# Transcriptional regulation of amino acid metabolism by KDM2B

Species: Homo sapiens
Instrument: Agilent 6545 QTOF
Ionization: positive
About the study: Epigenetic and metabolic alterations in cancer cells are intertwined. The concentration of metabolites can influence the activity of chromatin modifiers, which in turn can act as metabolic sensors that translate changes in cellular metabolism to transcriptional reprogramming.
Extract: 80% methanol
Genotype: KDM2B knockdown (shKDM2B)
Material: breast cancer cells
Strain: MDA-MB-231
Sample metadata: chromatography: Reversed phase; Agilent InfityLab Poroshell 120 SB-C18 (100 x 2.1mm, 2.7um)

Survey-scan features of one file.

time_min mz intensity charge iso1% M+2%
1.51 214.0139 1.1e6 - - -
1.51 235.9959 2.9e5 - - -
1.51 257.9777 1.7e5 - - -
1.52 217.0676 4.8e5 - - -
1.52 227.0632 3.7e5 - - -
1.52 310.0518 3.3e5 - - -
1.52 208.0268 3.3e5 - - -
1.52 212.1120 2.6e5 - - -
1.52 266.1145 2.1e5 - - -
1.52 230.0088 1.9e5 - - -
1.52 158.0960 1.4e5 - - -
1.53 254.5885 6.3e5 - - -
1.53 508.1706 4.1e5 1 19 -
1.53 197.0526 2.3e5 - - -
1.53 251.0689 2.1e5 - - -
1.53 218.0546 2.0e5 - - -
1.53 451.9889 1.6e5 - - -
1.53 592.9407 1.6e5 - - -
1.53 530.1517 1.5e5 - - -
1.54 196.0730 9.2e5 - - -
1.54 695.1317 7.5e5 - - -
1.54 468.0290 6.6e5 - - -
1.54 490.0098 5.6e5 - - -
1.54 717.1158 4.8e5 - - -
1.54 511.9928 3.7e5 - - -
1.54 386.0253 3.2e5 - - -
1.54 175.9848 2.8e5 - - -
1.54 460.0203 2.4e5 - - -
1.54 739.0962 2.2e5 - - -
1.54 408.0075 2.0e5 - - -
1.54 260.1960 1.7e5 - - -
1.54 173.0915 1.6e5 - - -
1.54 391.1928 1.5e5 - - -
1.55 606.9185 1.1e6 1 16 -
1.55 322.1057 7.6e5 1 11 -
1.55 134.9962 3.5e5 - - -
1.55 612.0712 2.7e5 1 24 -
1.55 245.0760 2.6e5 - - -
1.55 267.0583 2.3e5 - - -
1.55 129.0544 2.0e5 - - -
1.55 344.0878 2.0e5 - - -
1.55 623.9459 1.7e5 - - -
1.55 246.1438 1.6e5 - - -
1.55 483.9902 1.6e5 - - -
1.55 383.1636 1.5e5 - - -
1.56 226.1042 1.4e6 - - -
1.56 233.1122 9.3e5 - - -
1.56 158.9636 7.9e5 - - -
1.56 190.9920 5.7e5 - - -
1.56 590.0897 5.6e5 1 19 -
1.56 164.0914 4.7e5 - - -
1.56 230.1126 3.4e5 - - -
1.56 134.0807 2.8e5 - - -
1.56 499.1156 2.7e5 - - -
1.56 118.9425 2.1e5 - - -
1.56 111.0441 2.0e5 - - -
1.56 282.0080 2.0e5 - - -
1.57 235.1644 1.0e6 - - -
1.57 220.0082 3.4e5 - - -
1.57 301.1102 3.4e5 - - -
1.57 257.1468 2.7e5 - - -
1.57 298.0243 2.7e5 - - -
1.57 288.1952 2.6e5 1 22 -
1.57 415.4244 2.6e5 - - -
1.57 433.3305 1.9e5 - - -
1.57 615.9710 1.8e5 - - -
1.57 152.9688 1.6e5 - - -
1.57 521.0977 1.5e5 - - -
1.57 255.0943 1.5e5 - - -
1.57 222.0053 1.4e5 - - -
1.57 412.0414 1.4e5 - - -
1.59 374.0418 1.0e6 1 14 35
1.59 150.9685 8.9e5 - - -
1.59 382.0637 6.0e5 - - -
1.59 404.0467 2.3e5 - - -
1.59 396.0227 2.1e5 - - -
1.59 625.0812 2.0e5 - - -
1.59 166.0859 1.8e5 - - -
1.59 192.1590 1.6e5 - - -
1.59 148.9754 1.4e5 - - -
1.60 306.1655 8.1e5 - - -
1.60 219.1334 4.9e5 - - -
1.60 104.0708 3.8e5 - - -
1.60 351.0957 2.6e5 - - -
1.60 441.1101 1.6e5 - - -
1.61 386.0468 8.7e5 - - -
1.61 132.9581 7.8e5 - - -
1.61 178.0859 6.1e5 - - -
1.61 227.0422 3.6e5 - - -
1.61 137.0706 2.6e5 - - -
1.61 157.1220 1.5e5 - - -
1.62 148.0963 8.8e5 - - -
1.62 234.1443 3.1e5 - - -
1.62 762.0925 2.9e5 - - -
1.62 542.0690 2.7e5 - - -
1.62 343.5519 2.7e5 - - -
1.62 141.9583 2.6e5 - - -
1.63 993.1797 1.3e6 1 44 -
1.63 139.0499 8.9e5 - - -
1.63 228.0972 7.6e5 - - -
